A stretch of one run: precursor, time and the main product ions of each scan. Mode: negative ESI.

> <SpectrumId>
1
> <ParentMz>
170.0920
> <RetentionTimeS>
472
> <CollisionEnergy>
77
m/z	rel. int.
72.0094	37
100.0030	11
109.0755	17
153.0654	100
170.0919	68
$$$$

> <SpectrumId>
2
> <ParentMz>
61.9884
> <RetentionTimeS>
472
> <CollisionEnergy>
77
m/z	rel. int.
45.9935	7
61.9884	100
$$$$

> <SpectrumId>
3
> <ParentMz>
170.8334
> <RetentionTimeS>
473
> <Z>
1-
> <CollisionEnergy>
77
m/z	rel. int.
44.5769	6
55.8214	6
73.5085	6
170.8333	100
$$$$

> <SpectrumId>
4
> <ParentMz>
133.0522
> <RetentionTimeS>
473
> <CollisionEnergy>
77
m/z	rel. int.
79.9199	4
133.0522	100
$$$$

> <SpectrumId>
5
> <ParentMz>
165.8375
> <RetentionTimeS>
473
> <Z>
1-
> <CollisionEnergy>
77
m/z	rel. int.
45.0582	4
57.0648	4
82.0504	4
165.8374	100
$$$$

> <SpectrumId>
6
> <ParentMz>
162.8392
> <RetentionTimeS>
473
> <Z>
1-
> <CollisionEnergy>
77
m/z	rel. int.
49.7225	83
50.1368	89
50.3882	79
58.1772	88
103.2541	84
110.1943	100
$$$$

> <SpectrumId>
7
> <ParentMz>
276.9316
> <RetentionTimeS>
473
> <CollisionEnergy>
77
m/z	rel. int.
76.3478	27
78.5725	29
127.7096	29
258.9226	100
276.9329	62
$$$$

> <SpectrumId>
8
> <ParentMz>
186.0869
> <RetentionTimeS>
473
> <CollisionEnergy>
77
m/z	rel. int.
72.0090	43
125.0713	100
169.0612	59
186.0862	75
$$$$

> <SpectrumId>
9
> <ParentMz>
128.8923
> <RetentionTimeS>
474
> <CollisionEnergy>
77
m/z	rel. int.
85.0295	2
128.8924	100
$$$$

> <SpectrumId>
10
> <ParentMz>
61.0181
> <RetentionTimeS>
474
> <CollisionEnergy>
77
m/z	rel. int.
61.0181	100
$$$$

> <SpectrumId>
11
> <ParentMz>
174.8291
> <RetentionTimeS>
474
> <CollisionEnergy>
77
m/z	rel. int.
40.3533	13
42.5170	13
47.4254	14
78.9593	13
129.9258	13
133.7244	17
158.4811	13
174.8281	100
$$$$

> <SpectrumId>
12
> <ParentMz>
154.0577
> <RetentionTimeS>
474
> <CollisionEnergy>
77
m/z	rel. int.
47.9995	100
48.8269	8
73.9338	7
90.4102	6
$$$$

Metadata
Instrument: Thermo Orbitrap Exploris 240
Run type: pooled QC
This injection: material: Bacterial cells
Data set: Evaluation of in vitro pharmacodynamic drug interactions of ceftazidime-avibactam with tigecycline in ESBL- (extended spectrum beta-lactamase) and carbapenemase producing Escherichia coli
